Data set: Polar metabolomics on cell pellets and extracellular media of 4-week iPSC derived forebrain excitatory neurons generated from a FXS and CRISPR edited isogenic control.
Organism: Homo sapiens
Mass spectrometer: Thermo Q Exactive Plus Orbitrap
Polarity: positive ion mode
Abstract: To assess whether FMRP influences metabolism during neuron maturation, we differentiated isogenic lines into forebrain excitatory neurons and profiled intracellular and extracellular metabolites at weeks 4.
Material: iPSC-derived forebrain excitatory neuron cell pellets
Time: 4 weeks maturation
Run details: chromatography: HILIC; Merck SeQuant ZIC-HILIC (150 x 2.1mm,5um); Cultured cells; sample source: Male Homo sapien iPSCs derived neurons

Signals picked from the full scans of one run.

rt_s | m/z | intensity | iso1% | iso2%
967 | 203.184 | 3.8e4 | - | -
967 | 168.113 | 3.6e4 | - | -
968 | 242.878 | 6.2e4 | - | -
968 | 183.102 | 5.0e4 | - | -
968 | 186.124 | 5.0e4 | - | -
968 | 123.067 | 4.3e4 | - | -
968 | 358.233 | 3.5e4 | - | -
968 | 227.201 | 3.4e4 | - | -
970 | 186.912 | 2.7e5 | - | -
970 | 202.922 | 1.5e5 | - | -
970 | 290.269 | 5.2e4 | - | -
970 | 107.086 | 4.1e4 | - | -
970 | 103.132 | 3.9e4 | - | -
971 | 417.377 | 1.2e5 | - | -
971 | 324.217 | 1.2e5 | - | -
971 | 184.889 | 5.7e4 | - | -
971 | 142.142 | 5.3e4 | - | -
971 | 182.118 | 4.5e4 | - | -
971 | 211.097 | 4.2e4 | - | -
971 | 217.191 | 3.2e4 | - | -
973 | 226.937 | 2.0e5 | - | -
973 | 74.100 | 6.4e4 | - | -
973 | 308.886 | 6.3e4 | - | -
973 | 196.126 | 6.3e4 | - | -
973 | 218.949 | 6.3e4 | - | -
973 | 184.920 | 6.3e4 | - | -
973 | 398.265 | 5.4e4 | - | -
973 | 141.091 | 4.1e4 | - | -
973 | 230.175 | 4.0e4 | - | -
973 | 159.077 | 3.6e4 | - | -
974 | 226.904 | 2.3e5 | - | -
974 | 292.908 | 1.5e5 | - | -
974 | 391.284 | 1.3e5 | - | -
974 | 250.892 | 1.1e5 | - | -
974 | 204.923 | 1.1e5 | - | -
974 | 268.893 | 6.9e4 | - | -
974 | 105.034 | 6.2e4 | - | -
974 | 212.212 | 5.3e4 | - | -
974 | 232.170 | 4.4e4 | - | -
974 | 224.881 | 4.4e4 | - | -
